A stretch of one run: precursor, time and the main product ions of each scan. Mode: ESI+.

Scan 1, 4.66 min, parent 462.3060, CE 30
88.112 100
59.060 48
97.064 38
413.811 36
99.044 34
285.807 34
204.246 33
72.903 32
134.996 32
377.707 30

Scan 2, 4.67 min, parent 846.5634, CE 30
184.073 100
185.076 6
663.465 3
125.000 3
846.556 2
202.107 1
186.078 1
680.553 1

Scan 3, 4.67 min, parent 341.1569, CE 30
341.157 100
169.087 58
86.095 52
195.894 48
107.916 48
262.928 48

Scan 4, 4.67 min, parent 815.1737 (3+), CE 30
184.073 100
815.176 20
185.077 10
216.123 9
285.184 4
744.143 4
673.495 4
485.284 4
2213.147 3
284.187 3
186.079 3
211.998 3
202.107 3
991.602 3
1113.651 3
615.734 3
771.237 3
1992.613 3

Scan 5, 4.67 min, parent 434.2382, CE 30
88.112 100
59.060 70
74.097 65
66.965 52
109.066 50
172.183 44
54.900 43

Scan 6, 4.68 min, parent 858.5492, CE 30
184.073 100
125.000 3
185.076 2
675.455 1

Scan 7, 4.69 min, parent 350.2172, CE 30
98.954 100
84.282 86
97.065 84
143.282 83
131.050 78

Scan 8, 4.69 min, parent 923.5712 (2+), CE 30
216.123 100
923.569 88
298.200 34
391.742 29
202.107 27
499.301 26
166.159 25
285.181 24
533.328 23
1548.943 17
782.475 16
674.923 16
816.510 16
982.583 16
675.429 15
715.959 15
367.259 14
817.017 14

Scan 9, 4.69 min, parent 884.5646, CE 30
184.073 100
119.085 47
689.242 22
807.322 19
767.288 18
649.209 14
571.165 9
729.267 7
377.055 4
495.135 4
611.199 4
125.000 3
701.465 3
884.566 2
613.388 2
531.142 1
455.105 1
655.434 1

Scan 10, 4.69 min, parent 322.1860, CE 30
218.506 100
66.250 98
103.437 93
76.889 91
90.455 85
117.047 79

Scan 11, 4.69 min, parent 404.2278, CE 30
88.112 100
123.116 35
303.067 31
202.106 31
89.099 27

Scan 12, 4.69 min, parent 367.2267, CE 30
339.231 100
193.614 17
174.484 17
170.582 17

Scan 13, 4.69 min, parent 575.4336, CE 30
102.127 100
135.051 19
107.839 19

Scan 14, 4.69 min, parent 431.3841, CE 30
88.112 100
59.060 88
355.283 47
159.066 46
54.000 41
83.064 39

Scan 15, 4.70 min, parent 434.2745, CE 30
88.112 100
59.060 75
97.065 47
158.001 44
88.971 44
226.929 42
144.972 40

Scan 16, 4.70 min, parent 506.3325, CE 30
88.112 100
59.060 40
311.115 35
147.078 33
459.185 33
160.169 33

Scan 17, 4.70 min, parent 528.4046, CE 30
88.112 100
59.060 39
291.724 24
81.144 23
187.592 23
89.697 21
386.538 21

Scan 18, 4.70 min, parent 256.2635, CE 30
256.265 100
111.044 26
221.117 18
163.891 15

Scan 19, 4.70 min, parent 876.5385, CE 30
184.073 100
693.471 5
817.460 4
185.077 4
124.084 3
243.927 3

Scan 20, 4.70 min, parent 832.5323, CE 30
184.073 100
185.076 2
184.043 2
125.000 2
649.454 2
552.223 2
744.482 2
426.156 1
91.055 1
88.911 1

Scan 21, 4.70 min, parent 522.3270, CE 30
88.112 100
286.245 66
112.015 66
93.912 66
151.179 59

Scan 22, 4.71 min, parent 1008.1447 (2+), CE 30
1008.146 100
216.123 62
184.169 58
285.182 26
166.159 24
202.107 20
298.201 16
385.269 15
499.299 15
858.052 13
760.000 12
367.260 12
901.581 11
1719.089 11
1718.082 10
759.495 10
485.284 9
902.089 9

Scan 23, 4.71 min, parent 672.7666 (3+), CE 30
672.766 100
216.123 43
202.107 26
533.333 20
485.290 15
868.554 14
325.722 13
426.272 13
476.317 13
184.170 12
284.186 12
982.590 12
476.821 12
375.768 12
391.743 11
567.365 11
285.183 11
572.371 10

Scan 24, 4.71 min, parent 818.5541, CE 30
184.073 100
86.096 4
125.000 2
185.077 1

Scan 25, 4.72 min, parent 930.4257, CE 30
184.073 100
885.370 79
119.086 66
807.325 64
767.296 54
689.251 47
729.272 27
649.215 26
563.815 26
294.947 21

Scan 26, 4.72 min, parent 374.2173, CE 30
88.112 100
87.043 60
60.150 50
83.174 49
75.275 48
86.316 45
124.768 44
141.726 44
54.036 41

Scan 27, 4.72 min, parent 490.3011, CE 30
102.128 100
59.060 90
88.112 78
123.080 42

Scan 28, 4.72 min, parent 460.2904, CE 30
88.112 100
119.086 94
99.044 36
102.127 34
162.975 32
411.126 31

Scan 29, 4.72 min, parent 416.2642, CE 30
88.112 100
192.919 53
119.085 48
172.053 42
209.820 41

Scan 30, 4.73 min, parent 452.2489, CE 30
133.086 100
75.052 80
419.722 77
299.870 74

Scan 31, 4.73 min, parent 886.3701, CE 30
184.073 100
119.085 25
886.376 9
690.250 8
808.328 7
768.294 6
185.077 6
650.221 5
120.089 5
689.242 4
730.288 4
649.211 3
767.283 3
125.000 3
572.170 3
807.311 2
702.490 2
571.167 2

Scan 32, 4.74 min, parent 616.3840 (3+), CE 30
216.123 100
616.387 48
202.107 45
391.744 36
485.282 26
545.013 26
544.673 25
699.411 22
982.582 19
775.482 16
533.839 15
284.685 15
325.722 13
545.348 12
285.183 12
432.780 12
392.244 12
217.126 12

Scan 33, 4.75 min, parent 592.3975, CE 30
120.057 100
84.081 97
123.117 80
574.372 56
202.108 51
166.159 50
216.123 50
574.867 38
81.069 35
284.186 31
109.064 30
63.917 29

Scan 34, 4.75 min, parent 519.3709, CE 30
59.060 100
88.112 58
102.468 50
138.257 48
285.296 48
201.749 46
101.740 44
112.632 43
55.650 43
60.331 42
56.159 41
71.606 40

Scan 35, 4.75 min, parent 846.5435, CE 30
184.073 100
216.123 9
202.108 7
123.117 6
185.077 6
846.545 3
284.187 3
485.288 3
166.160 2
341.244 2
140.144 2
285.182 2
125.000 2
312.716 2
367.261 2
567.365 2
186.078 2
768.466 2

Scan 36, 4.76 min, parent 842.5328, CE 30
184.073 100
185.076 2
659.464 2
842.539 2
125.000 2
104.107 1

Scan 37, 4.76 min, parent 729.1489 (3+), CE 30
729.150 100
184.073 38
184.170 32
476.318 24
628.418 17
476.817 16
868.554 15
375.766 15
202.107 14
617.905 14
1151.721 13
285.183 13
618.409 13
517.356 12
628.749 12
426.274 11
334.729 10
695.786 10

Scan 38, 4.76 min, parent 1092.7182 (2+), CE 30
1092.727 100
184.169 68
385.270 22
942.629 20
166.159 17
285.181 17
942.125 15
1719.057 13
202.107 13
1043.170 12
1434.912 11
1718.104 10
467.343 10
302.196 10
759.994 10
659.446 10
668.443 10
801.035 9

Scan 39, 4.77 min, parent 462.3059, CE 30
216.124 100
88.112 95
202.108 90
102.127 85
123.116 74
143.094 60
81.070 53
97.064 41
123.080 38
435.055 34
323.363 33
104.098 32

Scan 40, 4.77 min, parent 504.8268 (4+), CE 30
504.828 100
202.108 47
284.684 41
216.123 33
485.285 29
699.405 27
334.726 25
426.274 25
585.375 20
378.915 18
450.621 18
451.295 18
450.278 17
478.980 16
451.047 15
285.186 15
412.605 14
451.542 14

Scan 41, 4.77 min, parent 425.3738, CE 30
115.086 100
393.350 60
123.117 46
88.112 43
123.042 36

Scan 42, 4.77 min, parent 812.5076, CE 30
184.073 100
86.096 3
125.000 2
185.078 2
339.288 1
671.491 1
753.453 1
161.096 1

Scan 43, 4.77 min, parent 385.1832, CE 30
97.065 100
109.065 65
170.007 48
253.042 38

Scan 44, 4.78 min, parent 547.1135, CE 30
202.108 100
334.729 91
285.183 82
123.116 76
485.289 71
88.112 66
84.081 54
59.060 53
335.230 52
159.066 46
184.169 46
256.207 34
375.765 34
126.057 33

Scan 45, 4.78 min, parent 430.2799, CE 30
88.112 100
72.006 41
65.931 39
60.986 35

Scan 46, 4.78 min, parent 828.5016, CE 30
184.073 100
339.292 4
185.078 3
645.450 2
264.778 2
322.848 2
123.059 2

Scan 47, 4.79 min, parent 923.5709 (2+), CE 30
216.123 100
923.572 67
298.201 29
202.107 22
285.181 20
499.301 19
1548.942 18
391.743 18
533.333 17
166.159 17
1549.940 15
674.921 14
1265.763 13
485.286 12
816.510 12
817.013 12
284.185 11
581.380 11

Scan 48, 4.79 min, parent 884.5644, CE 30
184.073 100
701.472 4
613.387 3
884.576 3
185.076 2
184.042 2
125.000 2
104.106 1
146.982 1
518.356 1

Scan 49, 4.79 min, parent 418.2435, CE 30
88.112 100
123.081 40
102.128 36
163.922 35
312.818 34
393.039 32
67.918 31
207.138 30

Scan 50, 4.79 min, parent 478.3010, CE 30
88.112 100
160.155 4
51.028 4
406.482 3

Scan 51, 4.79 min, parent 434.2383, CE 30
88.112 100
123.081 50
259.900 49
149.023 47
57.965 42
59.060 40

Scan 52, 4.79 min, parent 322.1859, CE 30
151.232 100
53.106 94
271.838 93
75.092 92
230.362 89

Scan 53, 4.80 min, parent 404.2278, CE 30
88.112 100
123.118 37
184.134 31
69.033 29

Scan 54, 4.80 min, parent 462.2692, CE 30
123.117 100
202.108 97
143.095 95
284.685 63
216.123 62
88.112 47
84.081 38
184.133 38
81.070 34
151.167 33
379.242 32
95.012 27
61.011 26

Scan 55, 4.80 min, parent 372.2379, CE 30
88.112 100
59.060 46
72.023 45

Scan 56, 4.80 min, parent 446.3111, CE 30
88.112 100
102.127 39
59.060 32
208.848 23

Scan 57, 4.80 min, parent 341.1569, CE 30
341.154 100
209.080 78
267.860 47
91.914 46
109.100 46
176.852 45
95.085 45
166.186 43

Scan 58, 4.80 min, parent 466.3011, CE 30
294.315 100
95.086 87
73.873 69
57.376 65
99.044 65
98.272 65
72.534 61

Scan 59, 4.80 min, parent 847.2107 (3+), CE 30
184.073 100
847.211 16
185.076 9
216.124 8
202.108 6
312.716 6
663.456 3
284.185 3
285.181 3
708.812 3
341.243 3
768.468 3
485.285 2
775.503 2
298.203 2
850.537 2
1120.721 2
828.542 2

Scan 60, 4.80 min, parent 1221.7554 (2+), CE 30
1221.752 100
216.124 29
184.170 26
285.181 23
202.108 19
1071.672 17
2360.741 11
298.202 10
571.224 10
499.300 10
1434.922 10
1578.970 9
883.362 8

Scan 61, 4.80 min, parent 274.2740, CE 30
274.275 100
193.122 29
239.129 24
113.060 20
211.134 14
111.045 11
136.887 11

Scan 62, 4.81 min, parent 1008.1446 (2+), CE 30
1008.146 100
184.169 47
216.123 40
285.181 28
166.159 25
202.108 20
298.201 19
367.259 14
901.588 14
801.033 13
499.303 11
385.269 11
858.048 11
1719.070 11
568.361 11
816.513 10
901.084 10
759.999 10

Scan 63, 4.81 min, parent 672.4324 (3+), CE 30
672.434 100
216.123 58
476.318 40
202.107 39
285.183 35
325.721 34
601.390 31
601.057 30
533.335 29
284.186 25
426.275 22
868.549 22
485.285 20
284.684 19
375.767 19
601.724 19
184.169 18
166.159 16

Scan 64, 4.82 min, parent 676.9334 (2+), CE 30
658.945 100
659.446 62
1151.732 24
166.159 18
184.170 16
367.261 14
508.351 11
1152.737 8
184.073 8
868.548 8
202.107 8
676.934 8
850.544 8
476.318 7
467.316 7
608.900 7
325.723 7
284.185 7

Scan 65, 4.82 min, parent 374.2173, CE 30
88.112 100
59.060 71
123.080 68
113.059 50
57.064 43

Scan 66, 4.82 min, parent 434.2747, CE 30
59.060 100
88.112 62
123.080 51
99.044 46
149.024 40
108.070 37
61.984 36

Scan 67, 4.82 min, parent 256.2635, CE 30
256.263 100
193.122 17
111.044 16
86.958 14
187.964 13

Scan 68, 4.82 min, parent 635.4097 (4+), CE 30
635.409 100
202.108 49
1936.158 30
180.998 27
184.073 26
311.052 22
305.419 22

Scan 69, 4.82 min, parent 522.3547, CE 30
120.057 100
486.318 70
381.338 42
88.112 36
213.041 35
323.780 33
123.116 31
97.064 31
253.749 29
70.940 29

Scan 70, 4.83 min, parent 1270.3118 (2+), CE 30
1270.301 100
202.107 27
423.324 24
1141.243 22
298.199 22
285.182 21
216.124 19
737.454 15
341.244 15
706.502 14
1389.139 13
190.338 12

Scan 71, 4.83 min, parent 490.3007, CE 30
88.112 100
97.065 46
285.117 44
59.060 42
102.127 41
360.302 41
63.004 38
56.985 35

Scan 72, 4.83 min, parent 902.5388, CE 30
184.073 100
285.181 8
202.108 6
184.168 5
123.116 4
620.389 4
228.024 3

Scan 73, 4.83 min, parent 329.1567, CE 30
62.060 100
197.080 37
255.120 36
329.155 35
106.073 28

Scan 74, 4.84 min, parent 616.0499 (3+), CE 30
216.123 100
616.050 59
545.009 59
544.676 38
202.108 36
391.745 34
485.286 34
284.683 31
284.187 26
699.410 23
325.722 22
477.644 22
426.274 22
533.333 22
285.184 20
982.596 18
545.350 16
775.480 15

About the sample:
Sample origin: Caenorhabditis elegans
MS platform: Thermo Orbitrap ID-X Tribrid
Genotype: wild type
Medium: NGM plates with OP50, 51 mM NaCl
Material: whole worms (day 1 adults)
Method: positive mode lipidomics, C18
Time: day 1 adult
Sample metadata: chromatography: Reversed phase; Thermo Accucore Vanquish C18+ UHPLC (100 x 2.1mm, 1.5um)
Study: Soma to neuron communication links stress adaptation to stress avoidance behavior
